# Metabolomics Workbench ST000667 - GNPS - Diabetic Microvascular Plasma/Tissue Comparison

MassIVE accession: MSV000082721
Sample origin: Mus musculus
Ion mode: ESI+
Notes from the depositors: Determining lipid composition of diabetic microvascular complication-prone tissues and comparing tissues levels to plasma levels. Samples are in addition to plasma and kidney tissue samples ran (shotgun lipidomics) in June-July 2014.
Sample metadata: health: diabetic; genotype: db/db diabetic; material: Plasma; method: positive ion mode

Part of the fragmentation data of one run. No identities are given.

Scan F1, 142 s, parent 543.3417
MZ,Rel. Int.
543.345,100
541.592,1
524.363,1
513.808,5
506.362,11
506.322,1
506.288,2
504.809,2
503.252,1
477.225,1
459.223,2
447.285,1
447.220,1
343.658,1
341.308,3
323.226,1
316.946,1
296.058,1
290.931,1
240.098,1
184.074,2
180.960,1
162.948,2
136.930,1
104.108,9
86.098,1

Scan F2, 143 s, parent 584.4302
MZ,Rel. Int.
584.428,12
554.335,4
526.377,100
525.376,22
524.374,2
508.370,6
186.079,2
185.077,4
184.074,7
104.108,2

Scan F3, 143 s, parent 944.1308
MZ,Rel. Int.
944.139,100
941.072,2
913.030,22
901.465,13
816.028,34
546.376,8
546.350,40
487.277,15
341.328,3
104.109,13

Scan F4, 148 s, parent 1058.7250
MZ,Rel. Int.
1058.720,100
1055.377,1
1047.732,53
998.682,1
776.368,2
627.485,1
547.365,4
546.356,13
538.385,2
524.370,17
506.360,2
487.302,1
487.270,3
104.105,1

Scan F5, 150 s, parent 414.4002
MZ,Rel. Int.
414.406,12
398.259,2
397.367,14
397.350,2
397.327,23
397.290,4
379.387,2
379.353,10
379.321,13
378.324,10
377.364,2
376.319,100
361.321,2
354.243,3
354.069,2
339.290,4
337.193,3
336.187,4
319.169,4
294.002,3
293.004,5
253.216,3
137.133,4
137.098,3
125.095,3
123.116,3
111.121,3
59.063,14

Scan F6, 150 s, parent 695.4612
MZ,Rel. Int.
695.466,82
664.263,14
635.491,4
635.344,5
635.285,4
635.235,4
635.193,12
617.187,6
605.190,13
605.176,9
580.544,33
580.519,14
575.117,4
562.336,13
562.311,6
554.335,100
524.802,5
487.314,3
487.258,3
412.972,3
412.069,3
237.083,6
217.020,5
206.059,3
203.013,5
195.040,5
184.070,3
104.112,9

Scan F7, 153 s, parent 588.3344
MZ,Rel. Int.
588.343,100
571.365,3
530.213,11
529.272,15
527.257,2
468.217,1
468.188,3
394.074,3
394.034,1
306.254,16
306.014,10
305.244,19
225.220,1
219.926,2
217.014,1
200.040,3
195.037,7
123.117,1
104.109,5
59.067,2

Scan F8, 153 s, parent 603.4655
MZ,Rel. Int.
603.468,80
543.237,2
543.220,3
483.214,10
339.222,28
321.209,100

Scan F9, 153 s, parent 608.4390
MZ,Rel. Int.
608.441,17
550.388,100
532.378,7
526.282,3
414.300,3
184.073,12
104.107,4

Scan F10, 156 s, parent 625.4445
MZ,Rel. Int.
625.447,100
607.245,4
583.230,4
565.258,15
565.217,11
565.182,8
565.134,8
563.315,3
545.397,4
545.231,4
545.196,10
521.198,5
521.165,5
521.148,5
519.194,13
506.299,4
505.216,4
505.192,11
503.162,21
463.157,5
442.983,4
437.190,4
431.347,4
431.200,5
431.108,10
237.086,12
195.037,15
116.969,3

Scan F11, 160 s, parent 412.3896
MZ,Rel. Int.
412.389,100
395.361,6
395.341,6
395.317,3
395.253,3
395.229,2
377.334,10
377.305,3
359.323,4
353.275,4
251.118,1
232.086,2
218.026,4
218.016,2
217.017,6
175.009,2
151.155,1
123.118,2
109.100,2
59.063,55

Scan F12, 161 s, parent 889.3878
MZ,Rel. Int.
872.349,3
872.311,5
831.322,3
769.192,2
695.355,32
253.089,100
217.019,3
195.035,31
59.063,9

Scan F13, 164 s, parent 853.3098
MZ,Rel. Int.
853.318,100
793.219,2
660.279,2
659.286,56
217.017,28

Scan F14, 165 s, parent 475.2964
MZ,Rel. Int.
475.298,62
431.198,7
419.229,40
415.280,6
415.264,5
373.228,9
363.182,19
363.163,20
363.141,3
355.254,21
355.215,15
355.206,21
334.900,9
313.210,32
307.122,9
307.104,7
307.089,6
295.195,100
292.938,11
256.961,5
251.048,29
195.037,4
116.968,3
59.064,9

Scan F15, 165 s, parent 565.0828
MZ,Rel. Int.
565.086,7
371.053,100
353.042,3
329.005,12
310.998,8
195.035,25
116.968,3

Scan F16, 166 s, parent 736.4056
MZ,Rel. Int.
736.408,100
692.214,3
676.304,2
676.194,2
676.179,1
650.270,1
617.188,1
614.168,3
487.542,2
423.962,1
380.273,1
379.279,2
100.114,10
83.092,2

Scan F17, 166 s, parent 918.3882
MZ,Rel. Int.
918.386,20
901.361,100
883.359,19
855.310,3
805.296,2
783.277,3
767.293,4
765.283,2
637.296,3

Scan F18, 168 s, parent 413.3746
MZ,Rel. Int.
396.350,14
396.320,2
396.249,2
395.302,2
395.288,3
360.329,7
353.246,27
353.064,6
353.034,17
347.232,4
339.217,2
329.021,4
321.203,2
311.020,29
293.005,100
269.006,3
259.032,2
250.994,33
232.983,78
217.017,9
195.038,4
148.890,21
146.873,5
116.971,2
95.087,2
59.063,38

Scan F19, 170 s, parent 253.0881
MZ,Rel. Int.
253.090,13
195.036,100
152.989,2
134.979,6
116.968,75
114.954,3
88.937,3
59.063,37

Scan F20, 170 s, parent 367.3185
MZ,Rel. Int.
367.318,100
350.309,14
349.360,7
349.305,14
325.308,3
307.262,16
263.019,6
220.972,3
173.077,19
149.024,23
95.088,2
81.074,10
81.068,3

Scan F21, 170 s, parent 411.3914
MZ,Rel. Int.
411.394,15
355.202,4
293.005,6
232.985,2
217.018,100
175.017,4
149.024,5
59.062,11

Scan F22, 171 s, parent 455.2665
MZ,Rel. Int.
455.270,65
395.247,21
339.221,24
321.211,100

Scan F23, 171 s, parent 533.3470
MZ,Rel. Int.
515.412,43
474.986,12
474.272,12
473.245,6
473.232,18
473.123,41
472.973,100
451.342,11
441.990,38
413.226,27
413.212,22
390.978,11
390.956,21
367.058,21
339.292,30
339.251,5
339.178,15
306.876,9
278.224,9
269.768,9
209.000,26
195.035,79
119.090,10
116.974,9
83.091,5
59.062,89

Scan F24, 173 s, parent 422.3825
MZ,Rel. Int.
422.384,36
405.379,4
405.366,4
405.352,14
405.279,2
369.296,5
369.287,3
363.312,3
319.284,100
256.992,3
195.035,21
169.197,5
151.098,22
133.087,10
116.969,3
89.061,14
71.089,3
59.066,2

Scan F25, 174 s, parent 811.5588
MZ,Rel. Int.
811.562,54
751.580,5
751.543,15
749.264,3
719.430,3
659.533,5
659.495,20
617.473,7
617.177,53
616.170,6
559.324,4
455.268,100
455.207,3
423.441,9
413.252,2
395.249,32
339.221,11
321.211,43
253.091,2

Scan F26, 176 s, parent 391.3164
MZ,Rel. Int.
391.317,83
374.314,8
373.337,7
373.280,6
373.062,27
356.296,9
356.276,10
355.309,4
333.271,4
331.253,4
330.966,18
330.930,6
279.155,7
271.085,5
221.013,4
217.017,4
197.042,37
196.038,33
195.035,44
177.090,5
167.030,15
149.023,100
137.128,5
121.029,5
117.972,8
116.968,21
113.136,9
57.074,4

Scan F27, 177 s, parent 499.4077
MZ,Rel. Int.
499.411,100
497.791,3
482.428,5
482.359,4
481.210,6
469.222,3
464.416,5
464.392,5
446.386,6
439.290,75
437.236,7
434.059,3
423.344,4
395.244,10
379.280,15
373.966,4
372.970,6
334.942,6
332.941,3
323.245,9
321.204,17
316.907,5
305.234,10
217.018,9
195.036,6
175.046,11
142.937,4
59.063,30

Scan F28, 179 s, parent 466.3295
MZ,Rel. Int.
466.325,100
449.374,2
449.364,1
449.354,1
448.317,12
446.286,3
431.069,1
423.291,1
413.333,2
406.262,8
405.943,4
392.290,3
346.231,2
312.326,12
294.339,1
294.313,19
293.191,1
253.097,1
195.034,1
155.013,3
149.029,2

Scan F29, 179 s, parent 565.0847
MZ,Rel. Int.
565.082,10
371.054,100
353.046,4
329.006,14
310.997,6
268.949,5
195.036,22
116.969,2

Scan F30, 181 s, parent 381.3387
MZ,Rel. Int.
381.336,100
363.321,34
335.283,18
321.215,13
321.195,21
321.009,13
261.022,23
258.998,15
258.979,12
240.997,11
239.005,32
237.183,15
234.993,7
218.975,32
214.987,7
214.950,5
200.967,17
172.943,28
167.179,6
151.149,9
123.114,13
123.087,35
113.059,5
109.105,15
85.063,7
71.089,6
69.072,10
59.063,11
